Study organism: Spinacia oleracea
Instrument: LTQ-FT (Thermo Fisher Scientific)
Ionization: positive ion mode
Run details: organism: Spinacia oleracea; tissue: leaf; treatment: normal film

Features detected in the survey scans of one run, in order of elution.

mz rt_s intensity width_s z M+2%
454.285 2569 2.4e4 16 1 -
454.303 2569 8.1e3 12 - -
691.112 2570 1.5e4 9 - -
394.921 2570 1.2e4 12 - -
502.625 2570 9.8e3 10 - -
425.299 2570 9.2e3 14 - -
1105.753 2570 9.0e3 18 - -
1062.569 2570 8.7e3 16 1 -
394.909 2572 1.0e4 19 - -
425.287 2572 9.8e3 5 - -
691.083 2574 1.7e4 37 - -
552.867 2574 1.2e4 16 - -
308.001 2576 1.7e4 7 1 -
1052.052 2576 8.4e3 14 - -
1105.692 2577 8.7e3 13 - -
789.804 2579 1.4e4 18 - -
394.904 2579 8.6e3 23 - -
691.116 2583 1.4e4 13 - -
1002.607 2585 7.9e3 14 1 -
614.276 2586 1.4e4 16 - -
552.858 2586 1.2e4 19 - -
551.855 2586 1.1e4 32 - -
425.273 2586 9.5e3 16 - -
394.897 2586 8.2e3 21 - -
460.728 2588 9.5e3 17 - -
425.288 2588 9.3e3 19 - -
614.301 2590 1.7e4 9 - -
260.170 2590 1.5e4 12 2 -
1105.715 2590 1.1e4 10 - -
520.329 2591 2.2e4 15 1 -
1039.677 2591 1.7e4 12 1 21
308.001 2593 1.9e4 32 - -
614.310 2593 1.6e4 8 - -
502.618 2593 9.5e3 8 - -
350.117 2595 2.4e4 33 - -
691.073 2597 1.6e4 32 - -
614.286 2597 1.5e4 40 - -
394.908 2597 1.0e4 38 - -
921.425 2597 9.4e3 18 - -
552.841 2598 1.3e4 18 - -
789.764 2598 1.1e4 11 - -
394.889 2598 1.0e4 9 - -
541.616 2598 9.5e3 36 - -
425.266 2598 9.0e3 16 - -
460.704 2598 8.8e3 24 - -
541.282 2600 2.5e4 16 - -
309.998 2602 1.9e4 37 - -
789.821 2602 8.1e3 13 - -
1105.702 2609 1.1e4 36 - -
614.277 2611 1.2e4 22 - -
350.117 2615 2.1e4 21 - -
691.081 2615 1.5e4 31 - -
552.867 2615 1.4e4 39 - -
921.431 2615 8.7e3 17 - -
236.184 2617 1.9e4 20 - -
308.001 2619 1.8e4 9 - -
857.520 2619 8.5e3 94 - -
812.420 2621 8.8e3 131 - -
551.353 2622 1.6e4 208 - -
552.874 2622 1.4e4 16 - -
460.730 2622 8.6e3 16 - -
1105.728 2622 8.0e3 13 - -
308.001 2624 2.0e4 7 - -
614.307 2624 1.8e4 11 - -
691.093 2624 1.7e4 15 - -
502.614 2624 1.0e4 16 - -
394.914 2624 1.0e4 13 - -
921.447 2624 9.7e3 9 - -
552.881 2624 8.8e3 16 - -
350.117 2628 2.2e4 15 - -
541.616 2628 7.8e3 37 - -
309.998 2630 2.1e4 33 - -
423.275 2630 1.1e4 13 1 -
502.594 2633 1.0e4 20 - -
1105.677 2633 1.0e4 64 - -
614.294 2635 1.6e4 50 - -
394.910 2635 1.2e4 29 - -
534.365 2635 1.0e4 13 - -
502.607 2635 1.0e4 60 - -
691.054 2637 1.4e4 15 - -
517.338 2637 1.4e4 11 1 -
378.030 2639 7.6e3 46 - -
350.117 2641 2.3e4 49 1 -
381.036 2641 9.8e3 108 - -
691.064 2644 1.6e4 33 - -
789.799 2644 1.2e4 24 - -
1382.107 2644 9.0e3 11 - -
394.903 2644 9.0e3 15 - -
460.717 2644 8.2e3 9 - -
236.184 2652 1.9e4 7 - -
614.306 2652 1.4e4 11 - -
691.092 2652 1.3e4 7 - -
394.913 2652 9.9e3 17 - -
425.290 2652 9.4e3 17 - -
502.616 2652 7.8e3 11 - -
236.184 2657 2.2e4 25 - -
789.807 2657 1.2e4 15 - -
460.730 2657 9.0e3 15 - -
614.297 2661 1.4e4 13 - -
502.610 2661 8.8e3 11 - -
460.713 2663 9.9e3 70 - -
614.267 2667 1.2e4 9 - -
695.466 2667 1.1e4 169 - -
552.841 2667 1.1e4 19 - -
541.282 2668 2.7e4 67 - -
614.277 2668 1.5e4 19 - -
552.854 2668 1.3e4 23 - -
394.898 2668 8.9e3 30 - -
789.782 2670 1.4e4 48 - -
921.404 2670 1.0e4 69 - -
502.596 2670 9.5e3 17 - -
468.309 2672 8.6e3 15 1 -
697.482 2674 8.7e3 152 - -
460.728 2676 8.2e3 23 - -
691.093 2678 1.6e4 8 - -
614.307 2678 1.5e4 13 - -
552.875 2678 1.3e4 17 - -
502.616 2678 1.0e4 25 - -
394.915 2678 1.0e4 12 - -
921.438 2678 9.5e3 19 - -
460.733 2678 9.4e3 10 - -
425.291 2678 9.2e3 10 - -
737.497 2680 1.6e4 74 - -
308.001 2682 2.0e4 32 1 -
541.616 2682 9.8e3 61 - -
541.282 2684 2.2e4 15 - -
614.272 2686 1.7e4 8 - -
691.056 2686 1.7e4 21 - -
552.846 2686 1.5e4 10 - -
789.770 2686 1.1e4 12 - -
394.896 2686 1.1e4 17 - -
425.271 2686 1.0e4 23 - -
502.589 2686 1.0e4 12 - -
460.710 2686 9.5e3 23 - -
368.569 2686 7.6e3 34 - -
748.510 2689 1.1e4 46 - -
691.046 2689 8.8e3 19 - -
552.840 2689 7.8e3 12 - -
308.001 2691 1.7e4 16 - -
1105.708 2691 9.0e3 27 - -
236.184 2693 2.4e4 21 - -
789.800 2693 1.2e4 10 - -
853.142 2693 1.0e4 58 - -
683.423 2693 8.2e3 12 - -
747.506 2697 2.4e4 50 - -
765.536 2697 1.2e4 38 - -
447.251 2697 9.8e3 25 - -
460.718 2697 9.2e3 16 - -
691.069 2699 1.5e4 27 - -
552.858 2699 1.3e4 16 - -
921.419 2699 9.6e3 38 - -
502.600 2699 9.3e3 14 - -
425.279 2699 9.2e3 21 - -
729.496 2701 1.6e4 44 1 -
1105.695 2701 1.0e4 31 - -
601.427 2703 8.2e3 27 - -
541.282 2705 2.2e4 50 - -
350.117 2705 2.2e4 23 - -
764.533 2707 2.1e4 56 - -
638.441 2707 1.1e4 27 - -
502.605 2707 1.1e4 27 - -
425.282 2707 1.0e4 31 - -
394.907 2707 9.3e3 12 - -
309.998 2709 2.1e4 78 - -
308.001 2709 2.0e4 23 - -
460.722 2709 9.5e3 29 - -
350.117 2713 1.8e4 8 - -
552.865 2715 1.3e4 60 - -
394.904 2716 1.0e4 40 - -
368.578 2716 7.8e3 37 - -
614.305 2718 1.5e4 17 - -
552.875 2718 1.2e4 17 - -
502.614 2718 8.0e3 27 - -
394.915 2718 7.8e3 25 - -
381.036 2720 9.9e3 73 - -
236.184 2722 2.0e4 10 - -
852.805 2726 7.8e3 8 - -
236.184 2730 2.3e4 14 - -
691.046 2732 1.3e4 10 - -
425.276 2734 1.0e4 10 - -
502.599 2734 9.1e3 12 - -
1105.676 2734 8.9e3 14 - -
1382.079 2734 8.0e3 17 - -
460.714 2736 8.8e3 19 - -
691.097 2740 1.4e4 9 - -
614.309 2740 1.3e4 13 - -
552.858 2740 1.3e4 22 - -
552.879 2740 1.2e4 9 - -
308.001 2742 2.3e4 23 - -
789.799 2742 1.3e4 13 - -
506.325 2742 1.0e4 15 1 -
502.605 2745 1.1e4 15 - -
394.907 2745 1.0e4 30 - -
614.295 2747 1.6e4 18 - -
960.577 2747 1.1e4 75 - -
425.284 2747 1.0e4 28 - -
1278.710 2749 1.7e4 84 - -
691.083 2749 1.7e4 9 - -
1007.646 2749 1.5e4 71 1 -
381.036 2749 1.0e4 25 - -
